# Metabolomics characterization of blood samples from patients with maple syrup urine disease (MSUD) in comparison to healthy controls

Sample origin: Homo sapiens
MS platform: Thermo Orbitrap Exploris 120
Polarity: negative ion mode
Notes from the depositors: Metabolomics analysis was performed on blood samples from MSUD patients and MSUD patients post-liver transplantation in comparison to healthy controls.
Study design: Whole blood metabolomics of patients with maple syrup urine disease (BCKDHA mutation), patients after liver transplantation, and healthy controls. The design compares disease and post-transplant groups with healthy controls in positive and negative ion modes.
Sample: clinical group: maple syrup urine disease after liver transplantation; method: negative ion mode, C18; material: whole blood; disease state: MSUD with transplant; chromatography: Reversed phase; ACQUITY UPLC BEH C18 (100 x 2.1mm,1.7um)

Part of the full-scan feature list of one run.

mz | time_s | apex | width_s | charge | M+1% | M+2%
255.242 | 170 | 7.5e4 | 2 | - | - | -
858.679 | 170 | 7.4e4 | 20 | - | - | -
569.498 | 170 | 6.4e4 | 5 | - | - | -
902.601 | 170 | 5.2e4 | 11 | - | - | -
326.315 | 170 | 5.1e4 | 8 | - | - | -
407.284 | 170 | 4.6e4 | 4 | - | - | -
219.030 | 170 | 4.1e4 | 1 | - | - | -
93.846 | 170 | 3.6e5 | 14 | - | - | -
796.514 | 170 | 2.2e5 | 11 | - | - | -
93.957 | 170 | 1.6e5 | 12 | - | - | -
927.614 | 170 | 1.6e5 | 9 | 1 | 48 | -
794.584 | 170 | 1.2e5 | 10 | - | - | -
293.176 | 170 | 1.1e5 | 47 | - | - | -
846.551 | 170 | 6.2e4 | 5 | - | - | -
323.296 | 170 | 5.0e4 | 12 | - | - | -
238.969 | 170 | 9.5e4 | 24 | - | - | -
873.699 | 170 | 8.0e4 | 10 | - | - | -
507.381 | 170 | 7.3e4 | 20 | - | - | -
82.505 | 170 | 6.4e4 | 19 | - | - | -
777.590 | 170 | 5.8e4 | 19 | - | - | -
942.583 | 170 | 5.1e4 | 10 | - | - | -
92.288 | 170 | 4.6e4 | 13 | - | - | -
746.498 | 171 | 1.2e5 | 6 | - | - | -
383.317 | 171 | 1.1e5 | 3 | - | - | -
894.623 | 171 | 5.0e4 | 4 | - | - | -
849.593 | 171 | 5.0e4 | 10 | - | - | -
580.495 | 171 | 4.3e4 | 5 | - | - | -
814.524 | 171 | 1.5e5 | 12 | - | - | -
912.595 | 171 | 7.8e4 | 11 | - | - | -
147.047 | 171 | 6.3e4 | 19 | - | - | -
610.409 | 171 | 6.2e4 | 3 | - | - | -
379.322 | 171 | 6.2e4 | 4 | - | - | -
845.671 | 171 | 4.3e4 | 4 | - | - | -
156.991 | 171 | 4.7e5 | 42 | - | - | -
325.311 | 171 | 1.9e5 | 10 | - | - | -
857.675 | 171 | 1.2e5 | 29 | - | - | -
756.518 | 171 | 5.3e4 | 4 | - | - | -
859.517 | 171 | 4.4e4 | 2 | - | - | -
88.040 | 171 | 4.2e4 | 3 | - | - | -
165.041 | 171 | 1.1e5 | 2 | - | - | -
